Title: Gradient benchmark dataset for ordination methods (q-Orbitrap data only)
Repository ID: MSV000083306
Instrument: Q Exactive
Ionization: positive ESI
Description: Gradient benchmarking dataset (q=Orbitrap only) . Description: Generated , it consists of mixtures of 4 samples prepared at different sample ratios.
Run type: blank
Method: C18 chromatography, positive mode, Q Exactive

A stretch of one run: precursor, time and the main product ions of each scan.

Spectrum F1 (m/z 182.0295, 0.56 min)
idx	m/z	RA
1	159.013	1000
2	156.998	83
3	144.997	189
4	131.953	41
5	130.982	287
6	116.966	271
7	113.964	54
8	80.945	58

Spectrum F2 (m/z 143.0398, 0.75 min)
idx	m/z	RA
1	120.024	1000
2	102.013	48
3	97.008	323
4	88.023	214
5	84.960	143
6	79.018	432
7	78.997	64
8	70.013	65

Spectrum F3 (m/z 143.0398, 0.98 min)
idx	m/z	RA
1	120.024	1000
2	102.013	47
3	97.008	317
4	88.023	192
5	84.960	124
6	79.018	359
7	78.997	67

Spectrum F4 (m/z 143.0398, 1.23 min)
idx	m/z	RA
1	120.024	1000
2	102.013	52
3	97.008	345
4	88.023	323
5	84.960	152
6	79.018	645
7	78.997	62
8	70.013	95

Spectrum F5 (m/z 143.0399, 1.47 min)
idx	m/z	RA
1	120.024	1000
2	102.013	48
3	97.008	302
4	88.023	495
5	84.960	137
6	79.018	963
7	78.997	63
8	70.013	205

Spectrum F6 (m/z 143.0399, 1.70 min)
idx	m/z	RA
1	120.024	1000
2	102.013	47
3	97.008	349
4	88.023	209
5	84.960	123
6	79.018	301
7	78.997	65

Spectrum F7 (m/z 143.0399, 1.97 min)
idx	m/z	RA
1	120.024	1000
2	102.013	43
3	97.008	357
4	88.023	454
5	84.960	133
6	79.018	741
7	78.997	62
8	70.013	128

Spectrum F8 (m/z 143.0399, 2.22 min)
idx	m/z	RA
1	120.024	1000
2	102.013	48
3	97.008	349
4	88.023	525
5	84.960	139
6	79.018	938
7	78.997	70
8	70.013	124

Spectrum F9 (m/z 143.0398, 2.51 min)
idx	m/z	RA
1	120.024	739
2	97.008	239
3	88.023	518
4	84.960	76
5	79.018	1000
6	78.997	48
7	70.013	120

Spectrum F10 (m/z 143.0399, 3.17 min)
idx	m/z	RA
1	120.024	264
2	97.008	88
3	88.023	506
4	79.018	1000
5	70.013	195

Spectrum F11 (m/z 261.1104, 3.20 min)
idx	m/z	RA
1	261.110	1000
2	255.920	123
3	237.909	399
4	208.922	51
5	96.077	45

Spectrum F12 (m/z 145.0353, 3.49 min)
idx	m/z	RA
1	122.019	1000
2	121.966	339
3	97.008	120
4	84.960	45
5	81.015	78

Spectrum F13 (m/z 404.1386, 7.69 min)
idx	m/z	RA
1	394.941	45
2	381.123	193
3	363.113	248
4	325.058	80
5	315.075	83
6	297.065	1000
7	285.270	49
8	284.266	212
9	283.265	80
10	279.054	235
11	271.085	282
12	253.075	460
13	241.003	187
14	222.993	89
15	215.023	146
16	197.012	330
17	179.002	49
18	149.049	110
19	147.034	42
20	133.031	42
21	131.038	76
22	84.960	50

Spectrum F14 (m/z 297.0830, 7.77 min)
idx	m/z	RA
1	283.031	1000
2	281.051	245
3	268.979	46
4	266.999	597
5	265.019	47
6	250.939	295
7	232.928	391
8	225.043	163
9	222.944	46
10	204.934	91
11	194.949	52
12	176.938	159
13	158.928	117
14	91.058	315
15	84.960	196
16	73.047	135

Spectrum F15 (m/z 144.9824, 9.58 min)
idx	m/z	RA
1	144.982	58
2	122.019	128
3	121.966	1000
4	103.956	60
5	90.020	69
6	81.015	100

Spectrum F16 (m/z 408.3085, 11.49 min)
idx	m/z	RA
1	395.898	53
2	362.302	51
3	266.174	114
4	250.178	562
5	236.162	107
6	221.174	207
7	206.152	148
8	192.136	84
9	178.120	117
10	164.105	116
11	157.902	45
12	150.089	106
13	136.073	81
14	123.118	42
15	108.042	67
16	94.026	413
17	81.019	1000
18	80.948	48

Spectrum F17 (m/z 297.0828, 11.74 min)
idx	m/z	RA
1	283.030	1000
2	281.051	244
3	267.025	72
4	266.999	464
5	256.263	587
6	239.064	74
7	232.928	132
8	225.043	148
9	223.027	73
10	177.165	76
11	91.057	276
12	90.977	119
13	80.948	261
14	73.047	90

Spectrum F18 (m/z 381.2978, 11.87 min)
idx	m/z	RA
1	381.293	1000
2	175.219	57
3	173.857	60
4	145.820	50
5	145.043	153
6	129.048	159
7	95.049	53
8	80.948	52

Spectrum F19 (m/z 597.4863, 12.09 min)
idx	m/z	RA
1	597.486	1000
2	558.360	46
3	411.002	45
4	312.327	84
5	311.294	86
6	269.272	50
7	191.117	37
8	121.102	50
9	112.876	41
10	108.101	42
11	95.086	63
12	88.075	43
13	81.070	57
14	73.049	42

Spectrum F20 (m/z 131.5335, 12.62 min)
idx	m/z	RA
1	116.972	65
2	115.964	260
3	111.020	43
4	97.010	635
5	88.004	1000
6	73.029	101

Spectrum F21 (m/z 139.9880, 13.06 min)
idx	m/z	RA
1	139.988	65
2	116.972	1000
3	114.089	80
4	98.961	56
5	74.097	583

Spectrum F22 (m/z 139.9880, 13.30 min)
idx	m/z	RA
1	139.988	60
2	116.972	1000
3	114.089	86
4	98.961	45
5	74.097	659

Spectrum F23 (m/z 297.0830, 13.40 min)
idx	m/z	RA
1	283.031	837
2	281.050	137
3	266.999	490
4	256.263	1000
5	226.059	96
6	225.044	143
7	213.097	94
8	118.850	88
9	117.988	90
10	91.057	272
11	85.079	106
12	80.948	294
13	73.047	144

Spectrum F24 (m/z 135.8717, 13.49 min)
idx	m/z	RA
1	109.076	553
2	107.086	1000
3	96.068	383
4	93.070	524
5	79.055	513

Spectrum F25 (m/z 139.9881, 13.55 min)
idx	m/z	RA
1	139.988	62
2	116.972	1000
3	114.089	74
4	74.097	592

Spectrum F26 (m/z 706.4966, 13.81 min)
idx	m/z	RA
1	663.457	367
2	656.952	72
3	607.392	583
4	595.461	90
5	551.329	448
6	495.267	1000
7	448.724	83
8	439.205	569
9	383.143	385
10	327.078	582
11	251.045	84
12	200.109	67
13	184.074	218
14	134.981	98
15	111.844	60
16	94.977	68

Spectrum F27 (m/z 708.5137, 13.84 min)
idx	m/z	RA
1	663.455	628
2	607.392	817
3	596.473	124
4	551.328	504
5	495.266	1000
6	439.204	672
7	383.141	468
8	327.079	629
9	251.047	58
10	134.982	106

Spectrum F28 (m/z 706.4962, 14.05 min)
idx	m/z	RA
1	663.453	491
2	607.392	756
3	551.329	531
4	495.266	1000
5	439.204	660
6	383.142	508
7	327.078	833
8	251.048	84
9	184.073	52
10	147.117	45

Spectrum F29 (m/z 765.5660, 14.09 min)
idx	m/z	RA
1	765.564	1000
2	403.282	171
3	125.869	47
4	101.071	157

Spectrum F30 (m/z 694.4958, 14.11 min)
idx	m/z	RA
1	663.457	448
2	607.392	718
3	551.329	433
4	522.526	125
5	503.927	69
6	495.266	1000
7	439.203	760
8	383.141	372
9	379.413	47
10	327.078	745
11	134.125	46

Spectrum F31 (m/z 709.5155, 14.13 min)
idx	m/z	RA
1	664.457	882
2	663.453	189
3	608.395	934
4	607.391	310
5	597.483	115
6	552.331	582
7	551.330	324
8	496.270	1000
9	495.334	53
10	495.266	704
11	440.207	591
12	439.204	538
13	384.145	284
14	383.141	443
15	328.082	332
16	327.078	681
17	251.046	74
18	134.982	44

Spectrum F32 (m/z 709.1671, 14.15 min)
idx	m/z	RA
1	709.168	1000
2	664.457	139
3	663.454	292
4	608.395	169
5	607.392	405
6	597.486	37
7	596.478	51
8	552.332	89
9	551.329	272
10	496.269	151
11	495.266	516
12	440.207	93
13	439.204	370
14	384.144	71
15	383.141	282
16	328.082	78
17	327.078	433
18	251.048	57
19	134.982	53
20	91.058	27
21	81.070	21

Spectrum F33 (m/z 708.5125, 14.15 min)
idx	m/z	RA
1	663.454	726
2	607.391	814
3	596.473	136
4	551.329	476
5	495.266	1000
6	439.203	662
7	383.141	466
8	327.079	618
9	251.047	48
10	134.982	99
11	91.057	89

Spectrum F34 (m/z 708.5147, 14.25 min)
idx	m/z	RA
1	663.455	712
2	607.392	893
3	596.473	260
4	551.329	493
5	495.266	1000
6	439.204	610
7	383.141	496
8	327.078	663
9	134.982	230

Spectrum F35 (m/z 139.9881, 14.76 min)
idx	m/z	RA
1	139.988	53
2	116.972	1000
3	114.089	70
4	98.961	51
5	98.097	49
6	74.097	468

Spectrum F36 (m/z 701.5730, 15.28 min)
idx	m/z	RA
1	701.566	1000
2	649.358	64
3	572.474	139
4	482.568	61
5	451.408	68
6	401.266	131
7	296.814	62
8	203.838	56

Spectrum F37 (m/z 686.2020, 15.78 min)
idx	m/z	RA
1	431.087	141
2	430.087	58
3	429.088	62
4	405.298	55
5	404.286	239
6	403.282	1000
7	361.026	157
8	360.029	88
9	359.029	146
10	357.068	79
11	355.072	59
12	299.062	44
13	285.011	53
14	241.092	46
15	239.095	107
16	227.041	48
17	226.044	42
18	225.043	119
19	167.056	175
20	149.045	43
21	125.021	180
22	113.060	46
23	93.054	44
24	91.057	545
25	73.047	212

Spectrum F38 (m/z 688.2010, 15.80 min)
idx	m/z	RA
1	573.869	200
2	431.090	220
3	405.286	812
4	404.286	879
5	403.283	337
6	361.027	318
7	239.095	240
8	225.042	276
9	205.156	167
10	203.834	188
11	125.021	235
12	117.899	192
13	91.057	1000
14	73.047	219

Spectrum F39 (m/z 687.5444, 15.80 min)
idx	m/z	RA
1	687.545	1000
2	432.088	94
3	431.084	82
4	430.091	77
5	421.995	49
6	406.302	78
7	405.290	130
8	404.287	238
9	403.283	187
10	362.026	70
11	361.025	90
12	360.030	93
13	359.029	74
14	357.066	65
15	300.061	46
16	241.092	45
17	240.095	49
18	227.040	56
19	167.056	138
20	125.021	58
21	93.054	55
22	91.057	453
23	74.047	52
24	73.047	154

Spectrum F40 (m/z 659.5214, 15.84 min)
idx	m/z	RA
1	659.521	1000
2	405.956	35
3	377.267	273
4	375.251	118
5	195.057	36
6	125.021	79

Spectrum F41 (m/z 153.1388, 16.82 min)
idx	m/z	RA
1	153.139	1000
2	140.976	9
3	135.970	19
4	129.979	6
5	125.107	6
6	118.967	6
7	117.960	31
8	115.964	9
9	112.018	24
10	111.968	10
11	101.011	19
12	100.014	30
13	98.007	79
14	97.010	18
15	89.002	139
16	88.004	30
17	79.997	7
18	70.942	11

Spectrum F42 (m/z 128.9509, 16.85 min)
idx	m/z	RA
1	111.968	292
2	95.012	64
3	94.012	98
4	86.006	797
5	85.007	1000
6	77.001	103

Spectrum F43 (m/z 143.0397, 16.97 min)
idx	m/z	RA
1	120.024	130
2	97.008	47
3	88.023	405
4	79.018	1000
5	70.013	150

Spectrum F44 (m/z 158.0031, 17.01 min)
idx	m/z	RA
1	153.956	99
2	148.018	41
3	146.961	185
4	135.946	82
5	134.973	63
6	133.975	49
7	129.979	133
8	128.951	180
9	125.961	59
10	125.003	1000
11	117.960	43
12	116.968	60
13	115.964	120
14	111.968	188
15	106.992	316
16	97.008	566
17	92.948	40
18	90.948	86
19	78.997	106
20	75.936	50
21	74.938	126
22	72.937	97
23	70.942	65
